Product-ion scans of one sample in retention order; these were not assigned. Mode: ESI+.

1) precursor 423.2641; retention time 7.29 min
- >25%: 113.0207	131.0782	157.1002	162.0000	234.9346	237.1423	249.1270	260.0477	289.1605	311.9716	313.1927	325.1898	381.2086	385.1944	409.2905	421.2641	421.3532	421.7496

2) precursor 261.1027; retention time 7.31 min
- >25%: 119.0861	133.0891	175.1169	175.1485	190.9765	222.1752	223.1167	259.1054	259.2094
- <25%: 122.0122

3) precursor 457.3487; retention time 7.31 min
- >25%: 107.0874	126.9708	274.9955	316.2157	348.1989	376.8617	382.0531	417.2784	421.2600	422.3515	438.7504	455.2451	455.2851	455.3147	457.3513
- <25%: 285.1812	301.2075	396.7969

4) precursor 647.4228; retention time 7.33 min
- >25%: 647.4283
- <25%: 147.1161	214.1296	226.9581	229.2046	246.9739	293.2196	305.1825	325.2011	327.7328	337.1241	367.1534	419.2240	480.2610	605.3902	643.4782	643.6448	645.4123

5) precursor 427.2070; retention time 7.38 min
- >25%: 265.2509	425.2240	427.2069
- <25%: 83.0415	107.0874	121.0248	157.0955	239.9401	357.1881	357.8956	359.2185	365.2072	384.1488	385.1559	405.0701	424.3580	424.4072	425.3754

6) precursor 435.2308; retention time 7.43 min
- >25%: 154.0618	205.0934	239.1452	249.1462	302.9820	305.2484	307.1884	334.1631	348.6741	367.2496	386.7863	415.3654	421.3251	421.3524	433.2891
- <25%: 186.0060	370.9692	395.2796

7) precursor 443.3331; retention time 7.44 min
- >25%: 443.3351
- <25%: 106.0272	139.9841	149.8712	214.1498	263.2384	311.2962	319.2132	319.2381	359.2522	367.4012	368.1302	400.3529	429.0901	436.2730	441.1505	441.3201	441.3596

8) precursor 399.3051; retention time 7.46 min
- >25%: 399.3069
- <25%: 120.8494	138.1343	182.1764	213.1138	241.2083	267.2996	280.1010	283.2652	332.0192	357.3753	378.6672	395.7933	396.8989	397.3828

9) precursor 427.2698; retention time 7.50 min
- >25%: 141.1660	197.2250	211.0211	226.9496	263.2378	267.2606	285.1333	315.1963	316.3174	321.2284	346.3545	347.3157	348.3092	359.1044	359.1798	372.8338	377.0384	425.2124

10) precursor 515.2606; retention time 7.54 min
- >25%: 515.2580
- <25%: 294.1809	303.3246	412.3239	449.1705	456.3106	482.3154	482.8263	483.3022	483.7908	490.2916	495.3817	499.3899	508.7964	512.1014	513.3113	513.3399	513.4536

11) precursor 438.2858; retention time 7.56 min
- >25%: 438.2856
- <25%: 234.0661	243.1382	244.1106	253.9219	269.1413	276.1548	285.2820	329.1902	340.2097	375.3134	415.2403	415.9291	427.2925	427.7935	430.1253	435.8181	436.3097

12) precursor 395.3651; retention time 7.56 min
- >25%: 395.3675
- <25%: 107.0708	123.1137	125.0581	132.1080	133.1030	139.1493	145.0983	149.1313	151.0381	157.0984	163.1522	175.0956	207.0761	245.0724	287.2786	312.1898	352.2173

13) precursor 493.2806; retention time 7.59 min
- >25%: 219.1742	222.1188	240.1374	289.2151	307.0979	315.1653	330.1586	350.2519	354.2713	360.9936	407.9112	413.3176	423.2681	451.2703	460.3381	491.3349
- <25%: 355.2760	379.1486

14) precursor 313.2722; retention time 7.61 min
- >25%: 118.0804	135.0398	162.0965	177.0581	257.2472	311.1601	313.2726
- <25%: 98.0688	123.1182	136.0397	147.0437	154.1236	161.0950	201.9700	239.2345	257.2696	275.2561	311.2624

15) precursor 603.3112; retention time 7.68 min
- >25%: 285.2881	603.3093
- <25%: 155.0860	156.0738	259.8230	265.1564	312.2775	367.2785	474.2076	483.3573	499.3623	523.4417	535.0717	548.3619	562.2823	567.3397	600.4042	601.3895

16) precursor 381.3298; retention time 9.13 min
- >25%: 136.0837	268.0197	359.3388	381.3352
- <25%: 226.9710	247.7343	300.1476	312.6859	339.1477	363.2999

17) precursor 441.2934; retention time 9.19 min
- >25%: 441.2990
- <25%: 105.1454	203.8264	226.9495	271.1432	277.2501	320.3157	371.1561	380.6992	382.4487	386.8167	393.3222	406.7209	425.3782	433.4786	435.3246	438.4280	439.3328

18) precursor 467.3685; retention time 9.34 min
- >25%: 429.3669	467.3694
- <25%: 109.0589	121.0617	226.9495	227.9401	243.2650	257.1859	259.2391	286.1187	351.9141	354.2703	371.2328	374.2993	401.2803	411.3542	441.3125	465.3704

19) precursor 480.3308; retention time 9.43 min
- >25%: 183.2228	226.9526	283.9179	399.2297	410.3435	411.0717	474.5454	477.8071	477.9681	478.2901	478.3511	480.3307
- <25%: 88.9785	394.4560	473.5660	474.2289	474.9834

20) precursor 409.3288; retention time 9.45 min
- >25%: 110.1048	338.9198	362.0522	407.3461	409.3240
- <25%: 250.1739

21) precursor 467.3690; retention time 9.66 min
- >25%: 467.3700
- <25%: 184.8923	197.8981	224.0455	226.9536	228.0643	248.1831	267.0047	326.7683	335.2598	393.3398	403.3541	425.3596	455.4240	464.2416	465.1812	465.2886	465.3787

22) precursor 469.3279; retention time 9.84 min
- >25%: 200.9480	424.8515	469.3291
- <25%: 185.7814	414.7830	467.3739

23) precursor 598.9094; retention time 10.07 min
- >25%: 189.1110	216.9115	255.2628	311.9481	371.3572	383.7049	386.1454	423.0559	467.8724	548.8767	550.9304	590.1118	595.5248	595.9183	596.3654	596.7348	596.9244
- <25%: 596.3994

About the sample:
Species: Homo sapiens
Instrument: maXis
Clinical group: healthy
Method: electrospray ionization (positive), C18 reverse phase, maXis Impact
Material: skin swab
Extract: ethanol-water (1:1)
Study: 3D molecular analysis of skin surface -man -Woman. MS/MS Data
